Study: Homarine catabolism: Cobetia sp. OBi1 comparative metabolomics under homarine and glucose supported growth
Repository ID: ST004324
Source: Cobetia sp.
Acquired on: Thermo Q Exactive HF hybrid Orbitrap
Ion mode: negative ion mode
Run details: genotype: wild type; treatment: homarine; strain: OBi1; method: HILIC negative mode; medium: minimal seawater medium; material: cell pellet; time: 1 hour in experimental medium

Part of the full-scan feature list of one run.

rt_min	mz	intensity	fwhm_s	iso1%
11.05	61.998	1.1e5	7	-
11.05	312.899	8.5e4	17	-
11.05	332.884	6.9e4	15	-
11.05	337.125	6.5e4	10	-
11.05	533.114	5.4e4	9	-
11.05	298.990	4.7e4	11	-
11.05	99.044	4.6e4	8	-
11.05	128.009	4.3e4	24	-
11.05	371.868	3.6e4	8	-
11.06	155.946	2.1e5	20	-
11.06	156.943	1.5e5	18	-
11.06	95.060	7.6e4	15	-
11.06	242.051	6.0e4	14	-
11.08	235.121	4.3e4	22	-
11.08	134.959	3.8e4	19	-
11.08	63.961	3.6e4	11	-
11.08	170.996	3.5e4	11	-
11.08	154.086	3.4e4	15	-
11.08	84.989	3.3e4	5	-
11.09	375.041	7.6e4	17	-
11.09	294.888	5.1e4	14	-
11.09	101.034	4.5e4	22	-
11.09	143.045	3.6e4	21	-
11.09	258.921	3.3e4	9	-
11.11	370.868	1.2e5	15	-
11.11	195.939	3.9e4	9	-
11.11	474.843	3.6e4	6	-
11.11	136.935	3.2e4	10	-
11.13	114.935	2.0e5	11	-
11.13	89.023	1.6e5	50	-
11.13	131.035	1.1e5	6	-
11.13	336.898	5.6e4	19	-
11.13	287.912	5.0e4	16	-
11.13	219.050	3.2e4	8	-
11.14	76.987	1.6e5	5	-
11.14	94.962	8.1e4	33	-
11.14	154.061	7.8e4	23	-
11.14	195.905	6.4e4	16	-
11.14	278.000	5.7e4	10	-
11.14	117.091	4.7e4	35	-
11.14	140.046	4.1e4	9	-
11.14	161.082	3.0e4	7	-
11.16	194.939	2.6e5	19	-
11.16	80.916	2.6e5	6	-
11.16	78.918	2.5e5	5	-
11.16	215.032	2.4e5	21	-
11.16	288.909	1.6e5	16	-
11.16	234.921	1.1e5	19	-
11.16	209.934	9.8e4	19	-
11.16	217.029	9.2e4	18	-
11.16	364.889	8.9e4	17	-
11.16	134.864	7.2e4	37	-
11.16	159.077	5.6e4	6	-
11.16	139.937	5.3e4	54	-
11.16	84.027	4.4e4	19	-
11.16	254.698	3.9e4	9	-
11.17	134.972	6.7e4	21	-
11.19	104.034	2.3e5	11	-
11.19	234.932	5.6e4	13	-
11.19	111.008	4.1e4	12	-
11.20	227.074	4.5e4	15	-
11.20	414.875	3.2e4	5	-
11.20	139.974	3.0e4	7	-
11.22	89.013	3.0e4	6	-
11.25	61.017	1.0e5	11	-
11.25	212.134	7.5e4	7	-
11.25	94.997	5.4e4	10	-
11.25	95.219	3.2e4	6	-
11.27	388.014	2.4e5	10	-
11.27	241.012	2.3e5	11	-
11.27	114.935	2.2e5	10	-
11.27	236.030	1.3e5	11	-
11.27	95.984	4.3e4	12	-
11.27	110.023	4.2e4	11	-
11.27	227.201	3.5e4	9	-
11.27	152.045	3.3e4	12	-
11.29	103.014	4.3e4	13	-
11.29	93.019	3.3e4	7	-
11.30	148.051	1.4e5	5	-
11.30	122.035	1.3e5	6	-
11.30	202.073	5.2e4	16	-
11.30	160.061	4.2e4	16	-
11.32	82.029	2.1e5	12	-
11.32	429.104	6.9e4	7	-
11.32	184.001	6.7e4	22	-
11.32	451.087	5.6e4	10	-
11.32	218.067	3.5e4	15	-
11.33	383.084	2.0e5	8	-
11.33	66.008	1.3e5	38	-
11.33	465.991	5.7e4	14	-
11.33	104.024	5.4e4	14	-
11.33	405.065	4.8e4	9	-
11.33	135.055	4.3e4	16	-
11.33	84.019	4.3e4	10	-
11.33	389.014	4.1e4	11	-
11.33	119.060	3.9e4	10	-
11.35	121.051	2.0e5	11	-
11.35	135.035	3.5e4	6	-
11.35	133.059	3.4e4	4	-
11.36	131.035	2.7e5	9	-
